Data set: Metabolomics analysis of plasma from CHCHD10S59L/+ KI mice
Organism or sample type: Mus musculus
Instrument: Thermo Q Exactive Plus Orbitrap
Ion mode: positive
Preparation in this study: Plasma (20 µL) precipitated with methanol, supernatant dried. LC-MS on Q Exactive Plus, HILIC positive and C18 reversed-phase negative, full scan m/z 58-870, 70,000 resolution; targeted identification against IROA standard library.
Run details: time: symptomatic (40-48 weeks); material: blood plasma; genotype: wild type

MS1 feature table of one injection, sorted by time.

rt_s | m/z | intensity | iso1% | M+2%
83 | 82.074 | 4.5e5 | - | -
83 | 789.566 | 4.4e5 | - | -
83 | 740.041 | 1.7e6 | 57 | -
83 | 167.107 | 1.6e6 | - | -
83 | 659.985 | 1.5e6 | 56 | -
83 | 610.449 | 1.4e6 | - | -
83 | 668.826 | 1.0e6 | 86 | -
83 | 570.459 | 8.8e5 | - | -
83 | 644.806 | 7.8e5 | - | -
83 | 435.359 | 7.6e5 | - | -
83 | 544.295 | 7.5e5 | - | -
83 | 639.140 | 6.8e5 | - | -
83 | 327.265 | 2.1e6 | - | -
83 | 702.521 | 1.7e6 | 54 | -
83 | 608.449 | 1.7e6 | 64 | -
83 | 453.370 | 1.7e6 | - | -
83 | 591.435 | 1.5e6 | - | -
83 | 576.427 | 1.4e6 | 69 | -
83 | 649.144 | 1.3e6 | - | -
83 | 126.100 | 1.1e6 | - | -
83 | 558.347 | 1.1e6 | - | -
83 | 100.113 | 1.0e6 | - | -
83 | 395.291 | 9.6e5 | - | -
83 | 689.508 | 9.0e5 | - | -
83 | 605.777 | 8.9e5 | 96 | -
83 | 463.354 | 8.5e5 | - | -
83 | 294.090 | 7.6e5 | - | -
83 | 649.479 | 6.8e5 | - | -
83 | 586.938 | 6.4e5 | - | -
83 | 683.168 | 6.4e5 | - | -
83 | 653.815 | 6.3e5 | 128 | -
83 | 106.066 | 5.9e5 | - | -
83 | 59.050 | 5.8e5 | - | -
83 | 479.350 | 5.7e5 | - | -
83 | 113.060 | 5.2e5 | - | -
83 | 673.501 | 1.8e6 | 62 | -
83 | 590.429 | 1.8e6 | - | -
83 | 369.276 | 1.8e6 | 37 | -
83 | 595.774 | 1.7e6 | 75 | -
83 | 283.239 | 1.7e6 | - | -
83 | 797.582 | 1.6e6 | 132 | -
83 | 481.365 | 1.4e6 | - | -
83 | 826.603 | 1.3e6 | 67 | -
83 | 175.112 | 1.3e6 | - | -
83 | 113.097 | 1.3e6 | - | -
83 | 629.797 | 1.1e6 | 99 | -
83 | 561.752 | 1.1e6 | 106 | -
83 | 512.417 | 1.1e6 | - | -
83 | 811.597 | 1.0e6 | 99 | -
83 | 625.124 | 1.0e6 | - | -
83 | 732.532 | 1.0e6 | 71 | -
83 | 356.255 | 1.0e6 | - | -
83 | 556.444 | 9.0e5 | - | -
83 | 182.118 | 8.9e5 | - | -
83 | 212.129 | 8.4e5 | - | -
83 | 652.476 | 8.0e5 | 103 | -
83 | 379.260 | 7.8e5 | - | -
83 | 367.271 | 7.8e5 | - | -
83 | 537.731 | 7.6e5 | - | -
83 | 102.092 | 7.5e5 | - | -
83 | 322.250 | 7.0e5 | - | -
83 | 586.764 | 6.9e5 | - | -
83 | 581.767 | 6.7e5 | - | -
83 | 467.349 | 6.4e5 | - | -
83 | 157.134 | 6.0e5 | - | -
83 | 600.469 | 5.7e5 | - | -
83 | 523.056 | 4.7e5 | 139 | -
83 | 351.192 | 4.7e5 | - | -
84 | 739.539 | 2.1e6 | 47 | -
84 | 193.123 | 2.0e6 | - | -
84 | 263.201 | 2.0e6 | - | -
84 | 171.102 | 1.8e6 | - | -
84 | 526.433 | 1.7e6 | - | -
84 | 581.099 | 1.6e6 | - | -
84 | 307.239 | 1.6e6 | - | -
84 | 615.122 | 1.6e6 | 146 | -
84 | 571.755 | 1.5e6 | 63 | -
84 | 710.518 | 1.4e6 | 84 | -
84 | 681.497 | 1.4e6 | 73 | -
84 | 409.190 | 1.3e6 | - | -
84 | 634.454 | 1.3e6 | - | -
84 | 579.429 | 1.3e6 | 54 | -
84 | 761.553 | 1.3e6 | 91 | -
84 | 397.308 | 1.2e6 | - | -
84 | 790.573 | 1.2e6 | 76 | -
84 | 244.155 | 1.2e6 | - | -
84 | 285.255 | 1.2e6 | - | -
84 | 337.250 | 1.1e6 | - | -
84 | 361.140 | 1.0e6 | - | -
84 | 819.594 | 9.5e5 | 103 | -
84 | 586.104 | 9.5e5 | 143 | -
84 | 658.480 | 8.9e5 | - | -
84 | 596.443 | 8.4e5 | - | -
84 | 383.291 | 8.2e5 | - | -
84 | 619.792 | 7.9e5 | 125 | -
84 | 451.354 | 7.7e5 | - | -
84 | 140.107 | 6.6e5 | - | -
84 | 189.113 | 6.5e5 | - | -
84 | 556.408 | 6.5e5 | - | -
84 | 550.406 | 6.4e5 | - | -
